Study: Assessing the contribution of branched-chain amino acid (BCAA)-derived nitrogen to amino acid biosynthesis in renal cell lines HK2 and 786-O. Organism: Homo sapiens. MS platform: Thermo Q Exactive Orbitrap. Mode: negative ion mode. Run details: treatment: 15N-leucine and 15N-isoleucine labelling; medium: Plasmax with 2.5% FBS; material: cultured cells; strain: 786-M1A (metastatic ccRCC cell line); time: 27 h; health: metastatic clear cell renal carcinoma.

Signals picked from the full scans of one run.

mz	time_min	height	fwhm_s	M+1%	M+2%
521.982	15.14	2.2e5	73	25	-
129.092	15.18	5.0e5	10	-	-
164.035	15.18	1.7e5	211	-	-
99.926	15.18	1.2e5	12	-	-
155.946	15.18	5.9e4	106	-	-
543.950	15.18	5.0e4	44	-	-
174.961	15.18	4.9e4	135	-	-
84.009	15.20	6.0e5	10	-	-
145.098	15.25	9.0e5	12	7	-
78.959	15.25	2.4e5	9	-	-
156.942	15.27	5.9e5	22	-	-
96.977	15.27	2.0e5	5	-	-
174.954	15.27	2.0e5	183	-	-
115.920	15.27	7.3e4	179	-	-
233.924	15.27	6.4e4	125	-	-
154.947	15.29	5.3e5	122	-	-
232.924	15.29	3.3e5	181	-	-
266.740	15.29	5.5e4	187	-	-
268.739	15.29	5.2e4	145	-	-
105.936	15.31	6.4e5	20	-	-
173.957	15.31	2.9e5	183	-	-
125.900	15.35	1.6e5	22	-	-
129.092	15.38	5.2e5	32	-	-
84.009	15.48	6.1e5	49	-	-
94.993	15.48	4.8e5	17	-	-
99.926	15.48	1.3e5	116	-	-
94.993	15.57	4.8e5	5	-	-
115.003	15.57	1.0e5	61	-	-
156.942	15.59	6.1e5	16	-	-
78.959	15.59	2.4e5	12	-	-
125.900	15.65	1.5e5	15	-	-
98.024	15.70	2.6e5	37	-	-
80.917	15.74	2.2e5	42	-	-
157.123	15.76	8.8e5	5	-	-
121.029	15.76	7.1e5	101	-	-
144.975	15.76	4.6e5	42	-	-
78.959	15.81	2.3e5	12	-	-
346.844	15.81	1.0e5	169	-	-
190.918	15.81	7.4e4	143	-	-
78.919	15.88	1.8e5	58	-	-
146.024	15.90	1.9e5	119	-	-
281.150	15.92	1.3e5	212	-	-
105.936	15.94	7.6e5	44	-	-
107.934	15.94	3.4e5	83	-	-
80.917	15.94	2.3e5	23	-	-
125.900	15.94	1.7e5	13	-	-
212.834	15.94	6.7e4	123	-	-
129.092	15.96	5.2e5	10	-	-
156.942	15.98	7.1e5	26	-	-
95.980	15.98	3.2e5	159	-	-
78.959	16.00	2.0e5	5	-	-
96.977	16.02	2.3e5	81	-	-
85.029	16.05	1.9e5	46	-	-
322.861	16.05	5.0e4	111	-	-
157.123	16.07	9.3e5	22	-	-
219.186	16.07	8.1e4	180	-	-
294.178	16.07	6.1e4	211	-	-
138.019	16.09	5.2e5	61	-	-
76.970	16.09	2.1e5	18	-	-
129.055	16.11	2.0e5	110	-	-
256.890	16.11	9.1e4	133	-	-
98.024	16.13	2.5e5	15	-	-
78.959	16.13	1.9e5	8	-	-
154.036	16.15	5.4e4	174	-	-
134.961	16.17	2.1e5	185	-	-
235.904	16.17	4.8e4	50	-	-
144.975	16.20	5.4e5	15	-	-
194.868	16.20	1.5e5	157	-	-
80.917	16.22	2.3e5	9	-	-
78.919	16.26	1.9e5	15	-	-
452.808	16.26	5.3e4	106	-	-
78.959	16.28	1.9e5	10	-	-
157.123	16.30	9.3e5	10	-	-
100.004	16.33	4.9e4	31	-	-
129.092	16.35	5.1e5	14	-	-
107.934	16.35	3.5e5	31	-	-
125.900	16.35	1.9e5	45	-	-
388.833	16.35	6.0e4	90	-	-
76.970	16.37	2.0e5	17	-	-
80.917	16.39	2.2e5	10	-	-
129.055	16.41	1.5e5	5	-	-
94.993	16.50	7.2e5	13	-	-
129.092	16.50	4.5e5	5	-	-
78.959	16.50	1.8e5	36	-	-
164.939	16.50	6.9e4	147	-	-
84.009	16.52	6.2e5	30	-	-
80.917	16.54	2.3e5	46	-	-
129.055	16.54	1.9e5	55	-	-
115.003	16.54	9.7e4	17	-	-
129.092	16.58	4.9e5	6	-	-
76.970	16.58	2.0e5	17	-	-
157.123	16.62	9.0e5	6	-	-
98.024	16.65	2.6e5	37	-	-
94.964	16.65	1.3e5	178	-	-
84.009	16.73	5.7e5	24	-	-
125.900	16.77	2.0e5	9	-	-
370.847	16.80	4.9e4	32	-	-
129.092	16.82	5.0e5	13	-	-
76.970	16.82	1.9e5	6	-	-
83.036	16.82	6.1e4	180	-	-
